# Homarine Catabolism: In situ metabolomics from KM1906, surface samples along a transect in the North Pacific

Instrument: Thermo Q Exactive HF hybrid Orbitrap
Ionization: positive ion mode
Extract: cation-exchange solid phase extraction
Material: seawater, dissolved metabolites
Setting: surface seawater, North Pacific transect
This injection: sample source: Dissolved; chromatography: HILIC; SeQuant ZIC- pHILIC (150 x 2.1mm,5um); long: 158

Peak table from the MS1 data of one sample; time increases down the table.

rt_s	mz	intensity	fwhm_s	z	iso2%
327	318.028	3.7e4	32	-	-
327	112.087	3.4e4	27	-	-
327	219.048	3.0e4	24	-	-
327	84.081	3.0e4	34	-	-
327	77.039	2.8e4	37	-	-
327	438.379	2.5e4	6	-	-
327	71.069	2.3e4	31	-	-
327	73.040	2.1e4	13	-	-
327	188.128	2.0e4	15	-	-
327	96.033	1.7e4	9	-	-
328	144.084	7.9e4	31	-	-
328	93.045	3.5e4	6	-	-
328	286.213	2.8e4	53	-	-
328	399.394	2.3e4	8	-	-
328	166.086	1.5e4	9	-	-
329	227.296	4.3e4	39	-	-
329	708.512	4.2e4	41	-	-
329	167.107	2.9e4	6	-	-
329	382.877	2.7e4	12	-	-
329	181.122	2.6e4	16	-	-
329	66.035	2.6e4	68	-	-
329	154.050	2.1e4	5	-	-
331	126.066	2.3e4	9	-	-
331	88.022	1.8e4	9	-	-
332	141.510	4.4e4	9	-	-
332	420.332	4.0e4	76	-	-
332	193.134	3.3e4	17	-	-
332	178.123	2.8e4	15	-	-
332	136.103	2.5e4	22	-	-
333	141.162	4.3e4	15	-	-
333	199.054	2.3e4	7	-	-
334	151.091	3.9e4	42	-	-
334	163.056	3.0e4	10	-	-
334	198.128	2.9e4	28	-	-
334	113.071	2.4e4	11	-	-
334	198.185	2.4e4	79	-	-
334	388.212	3.4e4	16	-	-
335	288.290	3.9e4	22	-	-
335	96.077	3.4e4	30	-	-
335	101.060	3.1e4	21	-	-
335	133.106	3.0e4	8	-	-
335	117.103	2.9e4	8	-	-
335	313.176	2.6e4	10	-	-
335	382.130	2.6e4	11	-	-
336	127.050	3.9e4	45	-	-
336	105.045	3.5e4	12	-	-
336	360.181	3.3e4	15	-	-
336	116.053	3.0e4	45	-	-
337	274.274	8.4e4	488	-	-
337	112.095	4.5e4	29	-	-
337	67.042	4.3e4	19	-	-
337	248.164	3.1e4	37	-	-
337	108.045	2.7e4	6	-	-
337	186.185	2.6e4	19	-	-
337	105.034	2.4e4	11	-	-
338	227.299	3.7e4	20	-	-
338	144.087	3.6e4	24	-	-
338	84.058	3.4e4	28	-	-
340	200.133	6.2e4	33	-	-
341	141.139	6.9e4	249	-	-
341	141.162	5.0e4	15	-	-
341	78.035	3.6e4	26	-	-
341	140.986	2.9e4	6	-	-
341	213.160	2.8e4	28	-	-
341	129.103	2.6e4	26	-	-
341	123.984	2.1e4	16	-	-
342	226.180	6.8e4	132	-	-
342	162.055	2.8e4	16	-	-
342	71.050	2.4e4	16	-	-
342	493.327	2.4e4	22	-	-
342	127.075	2.2e4	26	-	-
343	332.186	3.1e4	111	-	-
343	324.217	2.4e4	47	-	-
344	140.640	5.3e4	30	-	-
344	141.510	4.8e4	16	-	-
344	93.045	3.3e4	27	-	-
344	164.136	3.2e4	28	-	-
344	262.144	3.0e4	15	-	-
344	478.865	2.4e4	16	-	-
344	199.049	2.3e4	6	-	-
345	243.207	2.9e4	15	-	-
345	126.075	2.1e4	5	-	-
345	123.938	1.9e4	6	-	-
345	119.061	6.9e4	16	-	-
345	216.095	4.4e4	11	-	-
345	138.066	3.7e4	34	-	-
345	123.056	2.5e4	10	-	-
345	140.950	2.0e4	10	-	-
346	140.985	2.2e4	8	-	-
346	79.042	2.0e4	5	-	-
346	356.279	1.9e4	62	-	-
347	256.166	3.5e4	40	-	-
347	114.067	2.3e4	20	-	-
347	108.045	2.1e4	41	-	-
347	114.105	2.1e4	9	-	-
348	355.368	4.0e4	8	-	-
348	239.128	2.8e4	6	-	-
348	126.066	2.5e4	14	-	-
348	340.349	1.9e4	28	-	-
348	304.248	1.5e4	7	-	-
349	102.067	3.5e4	18	-	-
349	128.107	2.6e4	13	-	-
349	314.147	2.2e4	44	-	-
349	218.211	2.2e4	23	-	-
349	388.212	2.1e4	60	-	-
349	246.243	2.1e4	19	-	-
349	111.081	1.9e4	31	-	-
349	359.205	1.8e4	13	-	-
349	97.065	1.8e4	6	-	-
349	371.327	1.6e4	25	-	-
350	69.045	2.2e4	7	-	-
350	101.079	1.6e4	18	-	-
351	166.086	2.3e4	27	-	-
351	109.076	2.2e4	6	-	-
351	65.027	1.7e4	10	-	-
352	60.064	6.7e4	182	-	-
352	133.105	2.9e4	83	-	-
352	185.165	2.6e4	52	-	-
353	71.069	2.1e4	78	-	-
353	117.066	1.5e4	13	-	-
354	173.130	2.5e4	22	-	-
354	180.102	2.0e4	39	-	-
354	209.013	1.9e4	42	-	-
354	63.064	1.7e4	6	-	-
355	357.099	3.4e4	73	-	-
355	316.285	1.9e4	66	-	-
355	170.154	1.8e4	16	-	-
355	212.165	1.8e4	74	-	-
355	82.066	1.7e4	13	-	-
355	130.065	1.7e4	11	-	-
355	355.935	1.5e4	7	-	-
356	105.045	3.9e4	13	-	-
356	119.126	2.1e4	8	-	-
356	284.295	1.5e4	9	-	-
357	195.027	6.2e4	18	-	-
357	183.149	1.9e4	44	-	-
357	213.065	1.7e4	10	-	-
358	127.125	2.9e4	28	-	-
358	137.107	1.9e4	26	-	-
358	71.050	1.8e4	7	-	-
358	129.139	1.8e4	14	-	-
358	199.049	1.7e4	54	-	-
358	121.072	1.6e4	14	-	-
358	194.997	1.5e4	18	-	-
359	112.076	7.1e4	115	-	-
359	358.234	1.8e4	35	-	-
359	318.300	1.6e4	33	-	-
360	181.015	1.9e4	34	-	-
360	185.154	1.7e4	18	-	-
360	275.277	1.6e4	21	-	-
360	209.154	1.5e4	6	-	-
360	136.112	1.5e4	26	-	-
360	240.171	1.5e4	20	-	-
361	460.269	1.8e4	14	-	-
362	131.163	2.1e4	45	-	-
362	84.081	1.8e4	10	-	-
362	227.201	1.8e4	64	-	-
363	352.047	2.1e4	24	-	-
363	288.253	1.8e4	32	-	-
363	447.347	1.7e4	22	-	-
363	170.129	1.6e4	8	-	-
363	113.060	1.5e4	24	-	-
363	330.264	1.5e4	15	-	-
364	165.139	2.2e4	56	-	-
364	425.267	1.6e4	67	-	-
364	552.871	1.6e4	41	-	-
364	240.232	1.6e4	48	-	-
365	140.959	5.1e4	30	-	-
366	123.056	1.8e4	10	-	-
366	148.039	1.5e4	20	-	-
366	234.206	1.5e4	9	-	-
367	384.359	3.3e4	88	-	-
367	182.103	2.1e4	30	-	-
367	230.175	1.7e4	72	-	-
367	171.102	1.6e4	10	-	-
367	213.148	1.5e4	8	-	-
368	141.113	7.5e4	17	-	-
368	125.096	1.9e4	70	-	-
369	158.137	2.4e4	41	-	-
370	289.249	2.5e4	61	-	-
370	214.984	1.8e4	13	-	-
370	208.170	1.8e4	24	-	-
370	143.107	1.6e4	32	-	-
370	141.091	1.6e4	12	-	-
371	126.055	3.6e4	20	-	-
371	243.055	2.5e4	68	-	-
371	164.035	1.7e4	14	-	-
372	287.952	2.4e4	31	-	-
372	284.295	1.9e4	13	-	-
372	264.160	1.9e4	63	-	-
372	239.128	1.8e4	12	-	-
372	227.291	1.7e4	33	-	-
374	262.238	1.6e4	11	-	-
375	96.056	6.3e4	12	-	-
375	123.056	3.8e4	21	-	-
375	107.061	3.2e4	12	-	-
375	136.062	2.2e4	15	-	-
375	200.968	1.7e4	28	-	-
375	105.070	1.7e4	40	-	-
375	150.128	1.6e4	17	-	-
